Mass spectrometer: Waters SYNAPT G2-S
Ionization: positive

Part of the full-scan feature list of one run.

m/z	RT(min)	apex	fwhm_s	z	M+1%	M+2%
128.070	0.70	2.1e3	29	-	-	-
161.100	0.70	1.7e3	24	-	-	-
116.070	0.76	1.2e3	37	-	-	-
118.061	0.76	7.8e2	17	-	-	-
156.076	0.84	2.2e3	37	-	-	-
158.117	0.84	2.1e3	17	-	-	-
269.072	0.84	2.0e3	13	-	-	-
314.083	0.90	2.3e3	20	-	-	-
130.065	0.90	2.2e3	20	-	-	-
158.092	0.90	1.7e3	20	-	-	-
112.039	0.90	1.7e3	20	-	-	-
259.077	0.90	1.7e3	15	-	-	-
158.060	0.90	1.5e3	15	-	-	-
220.063	0.90	1.3e3	28	-	-	-
204.084	0.90	1.2e3	17	-	-	-
180.051	0.98	2.4e3	20	-	-	-
139.002	0.98	2.3e3	15	-	-	-
239.099	0.98	2.0e3	20	-	-	-
311.072	0.98	1.8e3	23	-	-	-
223.104	0.98	1.4e3	15	-	-	-
150.054	0.98	1.4e3	23	-	-	-
255.095	0.98	9.1e2	40	-	-	-
298.053	0.98	8.8e2	23	-	-	-
364.061	0.98	7.3e2	23	-	-	-
212.053	1.04	1.9e3	20	-	-	-
165.065	1.04	1.9e3	20	-	-	-
215.138	1.04	1.9e3	28	-	-	-
297.106	1.04	1.6e3	28	-	-	-
110.060	1.04	1.5e3	32	-	-	-
214.020	1.04	1.2e3	15	-	-	-
262.091	1.04	1.1e3	15	-	-	-
128.968	1.04	1.0e3	15	-	-	-
124.007	1.04	8.2e2	15	-	-	-
169.059	1.04	7.9e2	48	-	-	-
190.016	1.04	7.7e2	35	-	-	-
156.986	1.04	7.5e2	24	-	-	-
170.080	1.04	6.5e2	45	-	-	-
170.042	1.04	5.9e2	16	-	-	-
168.981	1.04	5.5e2	20	-	-	-
229.031	1.10	2.2e3	15	-	-	-
201.072	1.10	2.2e3	20	-	-	-
216.032	1.10	2.2e3	28	-	-	-
124.991	1.10	2.0e3	25	-	-	-
204.062	1.10	1.9e3	20	-	-	-
123.091	1.18	2.1e3	12	-	-	-
284.072	1.18	1.6e3	15	-	-	-
253.065	1.18	1.3e3	16	-	-	-
289.124	1.18	1.1e3	16	-	-	-
182.996	1.18	4.2e2	21	-	-	-
303.070	1.23	1.4e3	16	-	-	-
164.985	1.23	1.3e3	28	-	-	-
242.101	1.23	9.6e2	20	-	-	-
144.991	1.23	4.8e2	28	-	-	-
185.091	1.31	2.1e3	21	-	-	-
173.043	1.31	2.0e3	16	-	-	-
136.931	1.31	1.9e3	40	-	-	-
153.053	1.31	1.7e3	25	-	-	-
185.041	1.31	1.6e3	16	-	-	-
215.102	1.31	1.6e3	16	-	-	-
201.021	1.31	1.4e3	21	-	-	-
238.958	1.31	1.0e3	16	-	-	-
218.047	1.31	9.8e2	25	-	-	-
191.940	1.31	6.9e2	28	-	-	-
192.066	1.31	6.8e2	28	-	-	-
287.098	1.31	6.3e2	48	-	-	-
229.067	1.31	6.3e2	28	-	-	-
219.123	1.37	2.4e3	13	-	-	-
237.017	1.37	1.4e3	13	-	-	-
176.068	1.37	1.3e3	23	-	-	-
191.015	1.37	7.5e2	20	-	-	-
188.030	1.37	6.3e2	32	-	-	-
141.958	1.37	4.1e2	33	-	-	-
251.135	1.45	2.3e3	20	-	-	-
250.958	1.45	2.2e3	15	-	-	-
158.060	1.45	1.8e3	32	-	-	-
186.055	1.45	1.8e3	25	-	-	-
190.045	1.45	1.5e3	15	-	-	-
313.082	1.45	1.2e3	15	-	-	-
175.107	1.45	8.4e2	32	-	-	-
199.038	1.45	6.4e2	28	-	-	-
445.068	1.45	5.9e2	15	-	-	-
281.072	1.45	4.2e2	33	-	-	-
232.062	1.51	2.2e3	44	-	-	-
223.056	1.51	1.4e3	20	-	-	-
184.039	1.51	9.1e2	25	-	-	-
178.050	1.51	5.5e2	35	-	-	-
139.987	1.51	3.6e2	23	-	-	-
279.091	1.57	1.8e3	32	-	-	-
195.911	1.57	1.4e3	15	-	-	-
413.263	1.57	1.3e3	48	-	-	-
137.987	1.57	1.3e3	52	-	-	-
190.932	1.57	1.1e3	36	-	-	-
268.909	1.57	8.1e2	20	-	-	-
301.075	1.57	6.0e2	25	-	-	-
167.917	1.57	5.8e2	25	-	-	-
174.013	1.65	2.2e3	12	-	-	-
173.076	1.65	2.1e3	33	-	-	-
264.974	1.65	1.8e3	32	-	-	-
198.056	1.65	1.8e3	25	-	-	-
183.051	1.65	1.3e3	23	-	-	-
